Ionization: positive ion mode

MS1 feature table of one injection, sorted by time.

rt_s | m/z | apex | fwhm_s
6 | 102.016 | 8.1e0 | 3
7 | 117.938 | 1.7e1 | 3
7 | 135.943 | 7.1e0 | 4
7 | 130.968 | 5.3e1 | 15
9 | 145.934 | 2.5e1 | 6
10 | 143.959 | 2.5e1 | 3
10 | 258.889 | 1.1e1 | 5
10 | 139.962 | 1.1e1 | 3
10 | 241.886 | 1.0e1 | 5
12 | 143.966 | 2.4e1 | 5
14 | 117.934 | 1.5e1 | 8
14 | 142.960 | 9.1e0 | 6
16 | 128.953 | 3.9e1 | 25
17 | 158.007 | 1.3e1 | 7
18 | 114.968 | 1.6e1 | 5
19 | 303.888 | 1.2e1 | 4
20 | 142.968 | 1.4e1 | 4
20 | 262.858 | 8.1e0 | 7
20 | 145.937 | 2.9e1 | 3
22 | 117.936 | 1.8e1 | 4
22 | 262.858 | 8.1e0 | 7
23 | 186.960 | 4.1e1 | 24
23 | 182.976 | 1.2e1 | 3
24 | 149.957 | 1.1e1 | 2
25 | 113.963 | 3.8e1 | 7
27 | 135.942 | 1.3e1 | 4
27 | 112.957 | 1.0e1 | 6
27 | 114.076 | 7.8e0 | 5
28 | 130.972 | 3.2e1 | 4
29 | 186.958 | 3.2e1 | 8
30 | 114.973 | 9.7e0 | 9
31 | 107.951 | 8.1e0 | 10
32 | 143.960 | 2.9e1 | 13
32 | 139.966 | 1.5e1 | 9
33 | 258.890 | 1.3e1 | 3
33 | 184.989 | 9.1e0 | 4
34 | 117.937 | 2.1e1 | 5
34 | 156.973 | 1.0e1 | 2
34 | 112.964 | 1.0e1 | 3
36 | 186.956 | 2.7e1 | 5
36 | 241.887 | 1.2e1 | 4
36 | 145.930 | 2.3e1 | 4
36 | 118.945 | 1.2e1 | 7
37 | 113.964 | 3.9e1 | 5
39 | 128.954 | 3.6e1 | 5
39 | 159.969 | 1.1e1 | 5
40 | 145.935 | 2.4e1 | 3
41 | 146.165 | 3.2e1 | 5
41 | 117.940 | 2.0e1 | 7
41 | 146.167 | 5.3e1 | 4
42 | 100.026 | 5.8e1 | 4
42 | 443.881 | 4.5e1 | 4
42 | 123.045 | 3.7e1 | 4
42 | 986.292 | 1.5e1 | 4
43 | 497.905 | 5.8e1 | 3
43 | 557.866 | 5.8e1 | 4
43 | 583.890 | 5.6e1 | 3
43 | 129.027 | 5.2e1 | 3
43 | 752.870 | 5.1e1 | 3
43 | 443.874 | 4.9e1 | 3
43 | 215.917 | 4.9e1 | 2
43 | 726.867 | 4.8e1 | 3
43 | 753.853 | 4.6e1 | 3
43 | 728.846 | 4.5e1 | 4
43 | 301.904 | 4.5e1 | 4
43 | 481.863 | 3.9e1 | 3
43 | 133.002 | 3.5e1 | 4
43 | 105.004 | 3.3e1 | 4
43 | 156.020 | 2.8e1 | 4
43 | 884.807 | 2.7e1 | 2
43 | 842.830 | 2.6e1 | 4
43 | 983.816 | 2.2e1 | 4
43 | 110.264 | 1.7e1 | 4
43 | 102.025 | 1.3e1 | 3
43 | 582.899 | 5.6e1 | 3
43 | 869.828 | 5.1e1 | 4
43 | 110.318 | 4.4e1 | 3
43 | 728.865 | 4.2e1 | 5
43 | 683.838 | 4.2e1 | 3
43 | 241.997 | 4.1e1 | 4
43 | 130.018 | 3.9e1 | 4
43 | 786.811 | 3.7e1 | 3
43 | 152.038 | 3.7e1 | 4
43 | 482.854 | 3.6e1 | 3
43 | 500.898 | 3.4e1 | 3
43 | 297.948 | 3.2e1 | 4
43 | 568.858 | 2.8e1 | 4
43 | 799.329 | 2.5e1 | 3
43 | 755.370 | 1.6e1 | 3
43 | 402.931 | 1.5e1 | 4
44 | 141.963 | 4.3e1 | 4
44 | 271.948 | 3.5e1 | 5
44 | 153.036 | 3.3e1 | 2
44 | 110.682 | 3.3e1 | 3
44 | 149.953 | 2.5e1 | 4
44 | 336.924 | 2.0e1 | 4
44 | 874.800 | 1.8e1 | 4
44 | 327.899 | 4.0e1 | 3
50 | 187.030 | 4.8e1 | 4
51 | 131.054 | 4.5e1 | 3
